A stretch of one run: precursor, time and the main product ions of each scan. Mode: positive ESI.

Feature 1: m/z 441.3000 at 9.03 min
# mass|abundance
107.9783|244
117.0909|417
118.9199|350
123.1208|261
128.9656|256
171.1182|339
184.8873|244
242.8496|300
271.0874|339
274.8875|256
310.8463|250
326.7857|294
390.2209|267
393.9879|244
398.8364|317
399.2335|267
425.3138|333
441.3055|1000

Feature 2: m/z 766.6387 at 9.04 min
# mass|abundance
99.0785|247
111.1159|292
115.1117|292
158.9615|242
184.8860|273
186.8916|251
194.1489|282
226.9856|251
255.2331|1000
256.2341|395
311.7161|426
333.1664|282
349.2673|296
490.7776|265
551.9232|282
599.2187|260
761.2853|341
766.6367|520

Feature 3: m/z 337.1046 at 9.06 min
# mass|abundance
114.0923|387
133.1162|387
134.9990|280
139.1112|315
149.1306|357
158.9590|327
184.8887|220
190.8970|375
215.0501|393
226.9558|262
230.8989|161
268.1660|220
300.8241|202
308.9042|226
315.8573|250
318.2714|238
319.2758|274
337.1057|1000

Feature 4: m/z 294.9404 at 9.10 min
# mass|abundance
90.9767|1000
115.0777|382
157.0999|342
158.9654|724
182.0642|105
182.8994|250
183.9628|395
196.1875|454
226.9548|980
229.8641|263
241.8954|237
242.8455|99
254.1353|197
279.1392|362

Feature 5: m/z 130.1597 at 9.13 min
# mass|abundance
100.1101|341
100.9173|383
120.0232|383
130.1571|1000

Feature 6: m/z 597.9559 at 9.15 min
# mass|abundance
101.0651|185
101.0990|237
115.1119|341
116.9166|234
117.0895|182
157.1271|185
173.1525|1000
231.2011|234
249.2129|406
251.1900|185
272.1946|266
284.8323|195
362.9362|230
365.2641|208
371.2183|195
384.2941|188
433.3323|205
463.8273|234

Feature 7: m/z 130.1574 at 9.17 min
# mass|abundance
111.0213|349
115.9641|237
120.0236|263
124.9605|274
130.1591|1000

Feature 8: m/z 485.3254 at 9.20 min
# mass|abundance
184.8925|259
189.9693|292
217.0805|281
250.0662|242
264.3120|354
270.8317|247
280.8949|270
287.8777|315
302.8023|236
303.2314|247
326.8966|292
350.4081|298
369.7845|315
441.3008|264
465.4507|287
466.6739|309
483.3948|663
485.3290|1000

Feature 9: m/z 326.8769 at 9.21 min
# mass|abundance
90.9773|624
158.9636|1000
158.9866|230
159.9706|314
184.8914|226
209.9096|279
243.8811|283
255.1152|248
256.8646|208
258.8437|203
263.8925|265
265.2506|243
279.9034|243
285.8143|199
309.2304|234
311.2915|221
325.1527|239
325.2423|274

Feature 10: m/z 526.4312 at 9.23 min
# mass|abundance
85.0976|496
90.9764|472
190.8996|1000
216.9286|432
219.2066|440
229.8910|464
239.1421|424
242.2416|424
290.8201|440
342.7703|432
344.7754|456
344.8123|536
382.3494|616
406.8279|440
459.7479|448
524.4101|832
524.4457|536
526.4376|504

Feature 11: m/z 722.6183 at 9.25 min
# mass|abundance
113.0607|233
158.9667|229
163.1038|263
184.8931|263
203.1763|203
228.8947|199
255.2329|1000
256.2324|451
283.2695|222
310.2266|316
323.1488|211
352.7974|226
447.7187|214
581.4120|218
583.3262|203
631.6965|203
720.1981|229
722.6195|211

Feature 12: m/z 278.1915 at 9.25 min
# mass|abundance
82.9421|352
90.9774|1000
91.0577|685
117.0673|629
148.9584|222
149.0218|519
164.1132|333
167.9915|231
185.2215|56
190.0822|259
205.1247|435
218.1104|426
230.9776|500

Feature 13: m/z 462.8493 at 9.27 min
# mass|abundance
82.9438|278
90.9778|330
139.0736|263
159.1119|273
184.8833|273
199.0545|325
200.9521|294
226.9533|1000
264.8590|371
268.9673|289
313.2799|273
327.2387|263
339.1840|294
355.1918|289
387.2069|258
416.3902|304
443.1828|263
460.1871|268

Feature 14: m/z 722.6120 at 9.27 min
# mass|abundance
118.1019|299
140.0717|248
226.9509|332
243.2172|290
243.7941|229
254.1066|215
255.2347|1000
256.2395|500
272.9135|234
275.1380|262
290.9184|271
348.2538|252
380.7446|229
416.8731|220
436.8362|294
583.6857|248
720.4975|238
722.6064|336

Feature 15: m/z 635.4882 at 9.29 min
# mass|abundance
99.0823|330
115.1110|642
117.0906|406
173.1517|1000
214.1539|542
233.1731|382
244.1820|363
261.2026|307
262.2028|373
269.7156|576
270.2226|330
272.7021|307
298.7444|533
495.8501|325
510.8978|363
626.9798|382
627.4631|542
635.4855|557

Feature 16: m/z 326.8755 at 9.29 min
# mass|abundance
90.9740|1000
116.8993|395
120.9925|290
146.0824|447
158.9642|691
176.9819|217
188.9160|224
190.8994|290
193.0560|39
214.9478|329
233.9048|151
236.8784|211
254.9022|303
256.8578|349
258.1274|283
260.9296|230
281.9021|362
282.8365|263

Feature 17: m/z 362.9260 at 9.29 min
# mass|abundance
90.9783|288
107.9658|384
136.0494|247
158.9788|308
164.0746|315
167.9962|281
184.8857|219
185.8872|247
226.9520|1000
242.8450|301
243.9397|281
257.2467|377
265.1434|137
296.8563|431
319.0480|260
332.9882|301
347.3043|233
361.2337|349

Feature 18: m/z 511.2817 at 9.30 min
# mass|abundance
107.0835|236
110.1038|231
133.0839|302
142.9401|1000
160.9493|226
168.9199|212
175.9588|283
236.9274|212
308.8932|217
310.8318|321
311.9403|203
381.3402|217
381.7960|278
382.9583|222
465.7727|231
490.4731|255
490.8094|401
511.2747|283

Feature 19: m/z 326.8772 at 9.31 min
# mass|abundance
90.9764|636
107.9658|372
132.9876|388
158.9635|1000
166.9826|202
189.0444|333
191.0587|310
220.9078|279
229.1047|248
231.0526|403
253.9003|163
258.8146|341
261.7812|287
264.8651|302
280.9317|326
282.8474|271
291.2402|279
325.3136|566

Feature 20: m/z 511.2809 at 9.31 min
# mass|abundance
133.0862|257
142.9374|1000
175.9555|274
186.9376|252
216.1794|270
226.9554|199
229.8154|230
273.8729|270
283.1685|212
306.9050|296
307.2638|239
310.2993|212
327.8211|243
342.7919|208
352.8051|319
401.8149|239
412.9852|252
511.2790|885

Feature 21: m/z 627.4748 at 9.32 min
# mass|abundance
115.1094|1000
175.1318|488
184.8857|442
185.1345|690
233.1969|520
249.2071|550
269.7076|450
284.8134|853
291.8885|612
307.2603|496
345.0739|450
365.2839|434
384.7849|426
420.8066|457
464.8850|604
571.2172|496
623.5176|442
627.4712|977

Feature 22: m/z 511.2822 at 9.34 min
# mass|abundance
90.9760|329
142.9380|1000
144.9347|257
149.8767|234
158.9639|234
160.9436|279
162.9487|234
184.8866|261
198.8973|252
216.9219|279
264.2671|270
301.2273|315
309.0367|230
340.2097|306
342.7738|248
382.3209|230
446.8099|230
492.7964|279

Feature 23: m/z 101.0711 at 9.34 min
# mass|abundance
100.5082|496
101.0687|1000
101.1030|194

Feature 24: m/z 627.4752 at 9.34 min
# mass|abundance
112.1303|292
115.1122|378
115.1274|307
117.0897|251
117.1102|232
142.9425|221
158.9639|217
164.9221|348
173.1542|1000
226.9526|344
231.1961|217
251.1900|259
296.3297|240
336.8083|277
403.2470|236
465.3469|303
625.4674|232
627.4728|311

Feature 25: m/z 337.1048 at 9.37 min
# mass|abundance
134.8882|396
157.0177|381
190.9245|418
302.2948|328
319.2508|269
320.2998|358
335.2272|328
337.1073|1000

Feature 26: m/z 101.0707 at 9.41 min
# mass|abundance
100.9054|76
101.0722|1000
101.1052|293

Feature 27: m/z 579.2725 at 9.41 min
# mass|abundance
164.9193|1000
165.9212|478
166.9146|514
181.0116|559
184.8861|459
210.9286|811
227.9032|496
240.9841|469
262.2419|585
265.1893|522
283.2628|459
298.8931|514
324.2852|567
344.8901|532
392.8093|487
470.7550|487
563.5138|459
576.3314|469

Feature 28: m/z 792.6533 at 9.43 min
# mass|abundance
107.9681|127
164.9547|136
187.1446|144
241.1169|136
267.2418|125
273.7025|138
279.7774|142
281.2501|424
283.2666|121
320.2430|117
326.2832|121
456.8886|127
457.3051|148
526.3724|121
548.4780|123
582.7214|119
637.4202|117
792.6507|1000

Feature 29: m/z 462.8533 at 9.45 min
# mass|abundance
90.9761|564
107.9660|339
137.1346|363
158.9621|436
160.9679|468
190.9024|298
225.9805|347
226.9506|1000
227.9781|371
239.1544|419
273.1303|363
274.9930|492
359.0311|347
376.9683|331
417.7056|331
432.7782|468
438.8163|403
443.1871|492

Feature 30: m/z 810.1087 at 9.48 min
# mass|abundance
107.9678|541
115.1121|706
117.0878|479
173.1516|555
175.1303|404
216.9576|438
222.9186|671
226.9516|555
243.1734|418
281.2497|609
338.9273|397
387.3042|404
389.2510|431
403.1071|459
474.9340|425
687.5420|404
803.5964|425
810.1022|1000

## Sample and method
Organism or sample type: Homo sapiens
Acquired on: maXis
Sample: treatment: personal products resumed; time: week 9; material: skin swab, Armpit; method: C18 positive ESI, maXis Q-TOF; clinical group: healthy
Dataset: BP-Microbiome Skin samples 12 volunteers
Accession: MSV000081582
